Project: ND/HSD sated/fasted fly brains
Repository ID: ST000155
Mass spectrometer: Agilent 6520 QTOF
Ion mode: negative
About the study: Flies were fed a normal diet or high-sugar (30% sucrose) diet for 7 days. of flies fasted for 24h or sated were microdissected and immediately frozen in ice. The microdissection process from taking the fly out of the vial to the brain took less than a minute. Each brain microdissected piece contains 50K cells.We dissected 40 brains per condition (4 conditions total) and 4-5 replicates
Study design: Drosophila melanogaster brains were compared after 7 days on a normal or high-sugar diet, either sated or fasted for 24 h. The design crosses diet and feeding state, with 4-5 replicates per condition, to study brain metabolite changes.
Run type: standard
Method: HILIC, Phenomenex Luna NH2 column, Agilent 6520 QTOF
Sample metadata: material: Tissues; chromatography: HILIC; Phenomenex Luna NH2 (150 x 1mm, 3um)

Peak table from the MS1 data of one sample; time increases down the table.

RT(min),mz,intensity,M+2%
18.52,518.850,5.0e2,-
18.52,116.960,4.8e2,-
18.54,289.909,1.1e3,-
18.54,235.925,7.9e2,-
18.54,137.937,7.8e2,-
18.54,492.799,6.0e2,-
18.55,290.908,8.8e2,-
18.55,173.075,7.4e2,-
18.55,432.833,7.3e2,-
18.55,247.042,7.1e2,-
18.55,368.884,6.2e2,-
18.55,318.891,5.0e2,-
18.57,209.935,1.1e3,-
18.57,150.935,1.0e3,-
18.57,171.140,1.0e3,-
18.57,350.861,5.5e2,-
18.57,628.746,5.2e2,-
18.59,233.061,7.2e2,-
18.59,457.828,6.5e2,-
18.59,594.776,5.4e2,-
18.60,456.831,1.1e3,-
18.60,500.837,5.3e2,-
18.62,354.855,1.1e3,-
18.62,268.902,9.9e2,-
18.62,59.015,7.1e2,-
18.62,367.888,5.3e2,-
18.64,312.987,5.4e2,-
18.67,307.081,9.1e2,-
18.67,550.769,7.6e2,-
18.69,192.906,5.9e2,-
18.69,477.841,4.8e2,-
18.70,443.866,5.8e2,-
18.70,594.770,5.1e2,-
18.72,209.934,9.7e2,-
18.72,152.932,8.0e2,-
18.72,283.265,7.4e2,-
18.72,171.137,7.2e2,-
18.72,536.801,7.0e2,-
18.72,173.079,6.2e2,-
18.72,186.972,6.1e2,-
18.72,215.915,4.9e2,-
18.74,491.807,5.5e2,-
18.77,195.035,5.3e2,-
18.79,253.019,4.8e2,-
18.79,116.961,4.7e2,-
18.80,143.109,6.8e2,-
18.83,691.970,7.9e2,-
18.83,550.767,7.7e2,-
18.83,330.911,7.0e2,-
18.85,440.873,5.9e2,-
18.87,372.865,9.6e2,-
18.87,612.786,8.0e2,-
18.87,348.914,6.2e2,-
18.87,577.824,5.0e2,-
18.87,656.790,5.0e2,-
18.88,552.817,1.2e3,-
18.88,594.779,1.1e3,-
18.88,502.994,8.4e2,-
18.88,257.925,7.2e2,-
18.88,313.050,6.5e2,-
18.88,579.818,5.9e2,-
18.90,431.232,8.0e2,-
18.90,533.812,7.6e2,-
18.90,250.994,6.9e2,-
18.90,273.075,6.5e2,-
18.90,695.268,5.5e2,-
18.92,351.013,1.1e3,-
18.92,431.225,9.1e2,-
18.92,313.056,8.5e2,-
18.93,366.985,1.1e3,-
18.93,594.774,7.9e2,-
18.93,595.779,5.9e2,-
18.93,333.021,5.7e2,-
18.93,435.085,5.5e2,-
18.95,366.990,9.0e2,-
18.95,315.043,8.9e2,-
18.95,518.848,8.2e2,-
18.95,415.875,6.5e2,-
18.95,345.125,5.9e2,-
18.95,416.874,5.5e2,-
18.95,403.060,5.4e2,-
18.97,413.825,9.1e2,-
18.97,195.905,8.8e2,-
18.97,578.816,7.4e2,-
18.97,330.913,6.7e2,-
18.97,260.919,5.6e2,-
18.97,318.885,5.3e2,-
18.97,253.027,4.7e2,-
18.97,186.973,4.7e2,-
18.98,455.837,5.1e2,-
19.00,176.897,9.3e2,-
19.00,116.928,7.4e2,-
19.00,350.862,7.1e2,-
19.00,270.888,5.1e2,-
19.05,691.978,1.0e3,-
19.05,997.013,5.8e2,-
19.05,958.972,5.2e2,-
19.08,337.914,1.0e3,-
19.08,473.856,5.2e2,-
19.12,255.251,1.2e3,-
19.12,187.115,9.7e2,-
19.12,283.281,6.0e2,-
19.13,157.142,1.0e3,-
19.13,274.900,9.9e2,-
19.13,490.816,7.6e2,-
19.15,430.941,1.2e3,-
19.15,466.962,9.7e2,-
19.15,71.028,7.0e2,-
19.15,388.986,6.1e2,-
19.15,398.884,5.2e2,-
19.17,176.066,8.0e2,-
19.17,352.965,7.1e2,-
19.17,115.091,5.8e2,-
19.17,273.900,5.5e2,-
19.17,198.973,4.8e2,-
19.18,132.952,6.8e2,-
19.18,171.154,5.8e2,-
19.18,114.945,5.4e2,-
19.20,314.984,8.4e2,-
19.20,1031.981,6.0e2,-
19.22,540.934,7.0e2,-
19.22,526.926,5.9e2,-
19.23,210.938,1.2e3,-
19.23,350.875,1.1e3,-
19.23,317.993,7.7e2,-
19.23,570.939,6.1e2,-
19.23,707.005,5.9e2,-
19.25,482.930,1.3e3,-
19.25,492.964,1.3e3,-
19.25,594.967,7.3e2,-
19.25,474.936,6.9e2,-
19.25,576.960,6.8e2,-
19.25,197.016,6.3e2,-
19.27,500.941,1.1e3,-
19.27,516.994,9.1e2,-
19.27,422.971,8.0e2,-
19.27,475.849,7.6e2,-
19.27,712.136,5.6e2,-
19.28,480.973,1.1e3,-
19.28,444.985,1.1e3,-
19.28,414.885,8.6e2,-
19.28,132.944,8.3e2,-
19.30,397.873,9.0e2,-
19.30,395.876,8.7e2,-
19.30,77.047,6.3e2,-
19.30,345.004,6.0e2,-
19.32,292.091,1.2e3,-
19.32,192.910,7.6e2,-
19.32,390.863,7.3e2,-
19.33,207.018,1.2e3,-
19.33,196.908,1.1e3,-
19.33,349.906,8.4e2,-
19.33,257.928,7.0e2,-
19.33,410.869,6.1e2,-
19.35,430.837,1.2e3,-
19.35,312.985,5.5e2,-
19.37,116.964,7.9e2,-
19.38,176.895,9.5e2,-
19.38,372.868,7.6e2,-
19.38,331.897,7.6e2,-
19.38,290.871,7.2e2,-
19.38,452.877,6.5e2,-
19.38,330.977,5.2e2,-
19.38,488.959,5.1e2,-
19.40,176.934,9.5e2,-
19.40,311.903,9.1e2,-
19.40,138.938,6.4e2,-
19.40,427.881,5.8e2,-
19.42,334.867,8.5e2,-
19.42,434.868,6.1e2,-
19.43,395.868,9.4e2,-
19.43,330.987,6.5e2,-
19.43,486.847,6.3e2,-
19.43,438.964,5.6e2,-
19.45,414.872,1.0e3,-
19.45,273.885,7.0e2,-
19.45,388.966,6.0e2,-
19.47,289.950,9.3e2,-
19.48,475.842,1.1e3,-
19.48,198.957,1.1e3,-
19.48,88.990,8.1e2,-
19.48,518.848,6.8e2,-
19.48,365.933,6.5e2,-
19.48,578.817,5.4e2,-
19.50,444.904,1.2e3,-
19.50,440.873,5.2e2,-
19.52,442.863,5.7e2,-
19.53,171.068,1.0e3,-
19.53,364.887,9.8e2,-
19.53,490.801,7.5e2,-
19.53,116.932,7.1e2,-
19.53,171.142,7.0e2,-
19.53,257.926,6.9e2,-
19.53,983.985,5.8e2,-
19.53,550.770,5.6e2,-
19.55,338.967,5.2e2,-
19.57,456.832,8.9e2,-
19.57,418.907,8.6e2,-
19.58,476.840,8.8e2,-
19.58,311.905,8.2e2,-
